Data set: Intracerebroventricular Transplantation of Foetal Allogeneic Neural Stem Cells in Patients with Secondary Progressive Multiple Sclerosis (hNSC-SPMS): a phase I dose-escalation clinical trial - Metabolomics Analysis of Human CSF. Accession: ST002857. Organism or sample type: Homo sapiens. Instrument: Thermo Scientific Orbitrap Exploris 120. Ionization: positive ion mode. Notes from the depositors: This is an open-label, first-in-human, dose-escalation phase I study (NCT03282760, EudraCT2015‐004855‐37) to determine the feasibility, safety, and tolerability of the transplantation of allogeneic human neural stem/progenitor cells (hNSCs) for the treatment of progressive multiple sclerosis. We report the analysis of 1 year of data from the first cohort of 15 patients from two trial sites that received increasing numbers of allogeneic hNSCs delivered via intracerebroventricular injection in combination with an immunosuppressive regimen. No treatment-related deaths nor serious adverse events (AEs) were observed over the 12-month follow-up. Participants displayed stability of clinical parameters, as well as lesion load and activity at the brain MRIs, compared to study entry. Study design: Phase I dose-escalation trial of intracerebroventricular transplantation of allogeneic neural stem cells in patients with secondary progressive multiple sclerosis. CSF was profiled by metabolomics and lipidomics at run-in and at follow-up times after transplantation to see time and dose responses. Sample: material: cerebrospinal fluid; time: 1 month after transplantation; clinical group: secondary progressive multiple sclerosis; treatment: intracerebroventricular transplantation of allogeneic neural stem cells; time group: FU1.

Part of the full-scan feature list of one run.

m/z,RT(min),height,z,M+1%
99.0139,1.59,3.0e5,-,-
173.0808,1.59,4.6e4,-,-
110.5218,1.60,1.0e5,-,-
441.1886,1.60,4.8e4,-,-
99.0138,1.62,2.9e5,-,-
169.9603,1.62,6.2e4,-,-
90.0085,1.63,1.6e5,-,-
611.1687,1.66,3.8e4,-,-
265.2526,1.69,5.6e4,-,-
200.9722,1.70,1.8e5,-,-
215.0162,1.70,6.7e4,-,-
236.9387,1.70,5.0e4,-,-
269.2111,1.71,1.8e5,-,-
187.9596,1.71,4.3e4,-,-
204.9668,1.72,1.1e5,-,-
173.0807,1.73,5.6e4,-,-
99.0139,1.73,2.7e5,-,-
252.0727,1.74,1.9e5,-,-
247.1665,1.74,1.5e5,-,-
184.9609,1.74,6.6e4,-,-
173.0784,1.74,6.1e4,-,-
220.1180,1.75,1.2e5,-,-
156.0422,1.75,6.0e4,-,-
232.1544,1.76,2.8e5,1,13
140.0683,1.76,4.7e5,1,7
236.0716,1.76,4.3e5,-,-
151.0992,1.76,3.3e5,-,-
219.1069,1.76,3.2e5,-,-
159.0258,1.76,3.0e5,-,-
467.0227,1.76,2.7e5,-,-
182.0691,1.76,2.2e5,-,-
297.9996,1.76,1.5e5,-,-
261.0127,1.76,1.2e5,-,-
166.0863,1.76,1.1e5,-,-
280.9968,1.76,1.1e5,-,-
325.9945,1.76,8.1e4,-,-
174.0292,1.76,7.3e4,-,-
213.1234,1.76,5.5e4,-,-
311.0313,1.76,5.3e4,-,-
168.0311,1.76,5.1e4,-,-
322.0233,1.76,4.0e4,-,-
173.1285,1.77,2.5e5,-,-
299.2581,1.77,2.4e5,-,-
110.5218,1.77,1.9e5,-,-
217.1045,1.77,1.9e5,-,-
195.1228,1.77,7.4e4,-,-
158.1652,1.77,3.8e4,-,-
157.0836,1.77,5.7e5,-,-
121.9663,1.77,3.4e5,-,-
247.1288,1.77,2.5e5,-,-
155.1179,1.77,9.1e4,-,-
174.1125,1.77,7.0e4,-,-
227.9828,1.77,6.4e4,-,-
259.0137,1.77,5.2e4,-,-
271.2268,1.78,4.2e5,-,-
149.9560,1.78,2.3e5,-,-
246.0795,1.78,1.6e5,-,-
136.1122,1.78,1.2e5,-,-
258.2177,1.78,1.1e5,-,-
586.2975,1.78,1.0e5,-,-
108.0151,1.78,4.1e4,-,-
187.1441,1.78,4.8e5,-,-
146.1176,1.78,2.6e5,-,-
209.1260,1.78,2.4e5,-,-
261.1309,1.78,2.4e5,-,-
239.1489,1.78,1.9e5,-,-
273.0969,1.78,1.0e5,-,-
117.9597,1.78,6.0e4,-,-
100.1123,1.78,5.5e4,-,-
159.0916,1.79,2.5e5,-,-
194.1153,1.79,2.4e5,-,-
146.0601,1.79,1.9e5,-,-
110.5218,1.79,1.9e5,-,-
137.0962,1.79,1.1e5,-,-
155.1067,1.79,1.0e5,-,-
365.1935,1.79,6.2e4,-,-
630.1926,1.79,5.0e4,-,-
189.9798,1.79,4.7e4,-,-
257.1472,1.79,4.4e4,-,-
383.2042,1.79,3.9e4,-,-
329.1596,1.79,6.3e5,-,-
149.9529,1.79,3.0e5,-,-
261.1445,1.79,2.8e5,-,-
151.9497,1.79,1.8e5,-,-
182.0690,1.79,1.7e5,-,-
115.9643,1.79,1.4e5,-,-
156.1019,1.79,1.4e5,-,-
880.4355,1.79,1.4e5,-,-
281.2475,1.79,1.1e5,-,-
506.9625,1.79,1.0e5,-,-
171.1128,1.79,9.1e4,-,-
178.0837,1.79,8.6e4,-,-
508.9608,1.79,8.0e4,-,-
76.0393,1.79,7.0e4,-,-
170.4693,1.79,6.9e4,-,-
259.1540,1.79,6.7e4,-,-
105.9538,1.79,6.2e4,-,-
169.0859,1.79,6.2e4,-,-
168.1020,1.79,5.7e4,-,-
83.0605,1.79,5.7e4,-,-
157.9885,1.79,5.5e4,-,-
158.9861,1.79,5.3e4,-,-
112.5197,1.79,5.3e4,-,-
178.9908,1.79,5.2e4,-,-
147.0309,1.79,5.0e4,-,-
123.0555,1.79,5.0e4,-,-
143.0703,1.79,4.9e4,-,-
110.0602,1.79,4.9e4,-,-
139.9880,1.79,4.9e4,-,-
411.0938,1.79,4.6e4,-,-
284.2948,1.79,4.4e4,-,-
165.9829,1.79,4.3e4,-,-
113.0711,1.79,4.2e4,-,-
429.0887,1.79,4.1e4,-,-
168.0655,1.79,4.1e4,-,-
340.2847,1.79,4.0e4,-,-
486.1134,1.79,3.8e4,-,-
154.9903,1.80,5.4e5,-,-
195.1128,1.80,4.1e5,-,-
190.9793,1.80,3.9e5,-,-
192.9762,1.80,2.0e5,1,16
244.1544,1.80,2.0e5,-,-
305.1572,1.80,1.9e5,-,-
197.1285,1.80,1.9e5,-,-
169.1335,1.80,1.9e5,-,-
123.9645,1.80,1.8e5,-,-
131.9744,1.80,1.8e5,-,-
203.0539,1.80,1.6e5,-,-
156.9907,1.80,1.2e5,-,-
114.0735,1.80,1.2e5,-,-
209.1648,1.80,1.0e5,-,-
283.1751,1.80,9.1e4,-,-
87.0918,1.80,8.3e4,-,-
115.0755,1.80,8.2e4,-,-
267.1955,1.80,7.0e4,-,-
152.0706,1.80,6.1e4,-,-
131.9037,1.80,5.9e4,-,-
362.2255,1.80,5.8e4,-,-
127.0755,1.80,4.9e4,-,-
141.0911,1.80,4.3e4,-,-
90.9768,1.80,4.1e4,-,-
80.0496,1.80,4.0e4,-,-
227.1253,1.80,3.2e5,-,-
158.1176,1.80,2.7e5,-,-
295.1289,1.80,2.1e5,-,-
158.0964,1.80,1.6e5,-,-
344.2279,1.80,1.5e5,-,-
303.9993,1.80,1.3e5,-,-
349.1833,1.80,1.1e5,-,-
174.1277,1.80,7.8e4,-,-
160.0968,1.80,7.3e4,-,-
344.2149,1.80,7.0e4,-,-
169.1223,1.80,6.5e4,-,-
111.9685,1.80,5.2e4,-,-
222.1126,1.80,4.9e4,-,-
184.4854,1.80,4.3e4,-,-
150.0142,1.80,4.0e4,-,-
246.1700,1.80,5.1e5,-,-
183.0992,1.80,4.9e5,-,-
143.1067,1.80,1.4e5,-,-
150.1277,1.80,1.2e5,-,-
147.9837,1.80,1.0e5,-,-
167.1067,1.80,3.8e4,-,-
269.1261,1.81,7.0e5,-,-
211.0825,1.81,2.0e5,-,-
744.7717,1.81,1.1e5,-,-
835.8573,1.82,7.2e5,-,-
835.7944,1.82,7.0e5,-,-
891.4472,1.82,6.4e5,1,17
891.3795,1.82,5.6e5,-,-
953.9790,1.82,5.5e5,1,88
890.5810,1.82,5.2e5,-,-
954.0495,1.82,5.1e5,-,-
834.9830,1.82,4.9e5,-,-
835.7311,1.82,4.6e5,-,-
786.7476,1.82,4.3e5,-,-
786.6890,1.82,4.2e5,-,-
890.7138,1.82,4.1e5,-,-
836.1703,1.82,4.0e5,-,-
786.9243,1.82,3.9e5,-,-
953.9072,1.82,3.7e5,1,87
954.1939,1.82,3.7e5,-,-
786.9831,1.82,3.4e5,-,-
785.7480,1.82,3.2e5,-,-
954.2639,1.82,3.2e5,-,-
891.9804,1.82,2.9e5,-,-
892.8467,1.82,2.2e5,-,-
836.2934,1.82,1.8e5,-,-
885.9108,1.82,8.7e4,-,-
838.9187,1.82,6.5e4,-,-
891.7804,1.82,4.5e5,-,-
892.7135,1.82,2.1e5,-,-
835.1710,1.82,2.0e5,-,-
956.1912,1.82,1.4e5,-,-
957.5493,1.82,9.2e4,-,-
893.5802,1.82,9.0e4,-,-
957.4783,1.82,8.0e4,-,-
90.0085,1.83,1.7e5,-,-
132.0445,1.83,2.0e5,-,-
837.7936,1.83,6.5e4,-,-
